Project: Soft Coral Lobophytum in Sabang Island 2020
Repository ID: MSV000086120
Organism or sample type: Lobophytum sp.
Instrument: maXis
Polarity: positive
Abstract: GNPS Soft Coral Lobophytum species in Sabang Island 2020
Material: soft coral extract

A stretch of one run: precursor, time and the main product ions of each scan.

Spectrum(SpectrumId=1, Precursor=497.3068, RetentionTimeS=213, peak_mz=np.array([320.180,328.179,329.186,329.688,330.192,337.184,337.686,338.192,338.693,339.195,339.697,340.190,346.189,346.692,347.197,347.699,348.200,357.167,375.177]), I=np.array([3,2,21,9,3,13,6,100,47,11,2,3,7,3,51,22,5,4,5]))

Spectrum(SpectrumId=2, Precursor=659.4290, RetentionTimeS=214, peak_mz=np.array([339.185,340.188,341.200,342.204,343.213]), I=np.array([19,5,100,21,7]))

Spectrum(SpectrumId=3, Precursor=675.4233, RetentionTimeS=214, peak_mz=np.array([339.185,340.188,341.200,342.203,343.213,355.180,356.183,357.196,358.200,359.176,359.210,360.214,361.226]), I=np.array([15,3,54,11,5,26,8,100,23,11,17,3,4]))

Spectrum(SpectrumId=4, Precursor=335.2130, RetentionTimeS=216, peak_mz=np.array([81.041,93.043,95.059,105.044,107.061,109.077,117.045,119.061,121.040,121.077,123.057,131.063,133.079,135.057,137.075,143.065,145.079,147.060,147.095,149.076,151.092,155.065,157.080,159.061,159.096,161.075,163.091,165.070,169.081,171.099,173.077,173.113,175.094,177.072,185.114,193.105]), I=np.array([30,28,22,58,65,30,22,100,24,31,49,47,58,54,24,35,69,22,43,34,46,23,58,27,45,51,29,63,26,42,21,36,35,26,27,20]))

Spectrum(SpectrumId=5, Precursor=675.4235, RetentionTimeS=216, peak_mz=np.array([339.184,340.188,341.200,342.203,343.216,344.219,355.181,356.183,357.196,358.200,359.210,360.212,361.225]), I=np.array([12,2,63,16,12,2,35,8,100,24,22,3,3]))

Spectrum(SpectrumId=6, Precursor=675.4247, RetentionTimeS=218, peak_mz=np.array([339.185,340.189,341.200,342.204,343.215,355.180,356.183,357.196,358.200,359.211,360.215,361.227]), I=np.array([12,2,76,16,7,37,6,100,19,27,4,5]))

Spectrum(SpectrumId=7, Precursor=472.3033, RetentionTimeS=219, peak_mz=np.array([126.040,139.052,152.047,249.207,251.184,308.254,337.263,341.199,343.216,392.312,408.303,409.306,410.309,457.275,472.304]), I=np.array([2,3,5,7,5,3,9,4,2,8,100,27,6,3,93]))

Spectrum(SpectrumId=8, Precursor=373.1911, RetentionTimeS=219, peak_mz=np.array([95.023,95.058,105.042,107.059,119.061,121.044,121.078,131.063,133.079,135.058,143.064,145.079,147.098,159.095,175.056,187.092,203.044,209.115,211.131,229.108,241.104,297.172,297.981,313.169,325.169,327.152,353.170,355.144,355.181,355.943,356.175,357.189,371.175,371.287,373.189]), I=np.array([3,3,5,5,5,4,4,3,6,4,4,4,4,7,3,4,4,5,4,6,6,6,3,3,3,5,4,3,3,6,4,3,16,3,100]))

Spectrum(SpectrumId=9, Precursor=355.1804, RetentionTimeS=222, peak_mz=np.array([95.059,105.044,109.074,119.064,121.076,135.093,145.080,147.056,149.074,157.082,167.070,183.099,185.074,199.097,205.106,213.070,215.085,225.146,227.125,233.099,241.061,241.106,241.142,255.122,281.137,283.150,285.135,309.135,311.152,323.152,324.155,325.167,337.165,339.184,353.162,355.180]), I=np.array([5,5,3,2,5,3,4,3,3,5,3,4,3,3,3,3,3,3,4,3,4,4,3,4,5,4,3,4,16,6,3,7,4,11,6,100]))

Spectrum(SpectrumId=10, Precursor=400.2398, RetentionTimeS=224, peak_mz=np.array([100.086,101.089,115.936,119.061,123.041,134.036,149.058,173.075,246.131,339.184,340.186,341.200,342.201,343.217,355.180,398.222,400.240]), I=np.array([11,1,1,1,1,1,1,1,1,4,1,2,1,1,1,1,100]))

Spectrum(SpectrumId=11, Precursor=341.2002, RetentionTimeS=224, peak_mz=np.array([93.042,105.045,107.060,119.060,121.041,121.076,123.056,129.046,130.053,133.079,135.059,135.098,140.048,143.065,145.079,147.063,147.095,148.990,156.017,157.078,161.107,169.086,175.009,176.098,183.099,187.130,191.005,195.097,209.117,240.216,287.115,293.098,323.185,331.216,339.185,341.200]), I=np.array([5,1,3,1,1,1,2,2,1,3,1,1,1,1,4,2,1,2,2,2,1,1,2,1,2,1,2,1,2,1,1,1,1,1,40,100]))

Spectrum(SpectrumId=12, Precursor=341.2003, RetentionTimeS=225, peak_mz=np.array([91.026,93.043,98.948,105.045,107.059,115.027,117.048,119.061,130.979,131.062,133.079,138.992,142.977,145.079,147.095,148.992,149.075,151.008,152.963,155.066,159.098,163.129,172.993,187.094,188.132,188.991,189.108,197.115,209.086,218.972,240.217,287.115,293.040,311.059,339.183,341.199]), I=np.array([4,2,2,3,3,1,1,2,5,2,4,1,2,2,3,2,1,1,1,2,3,1,1,2,1,2,1,1,2,2,2,2,2,1,23,100]))
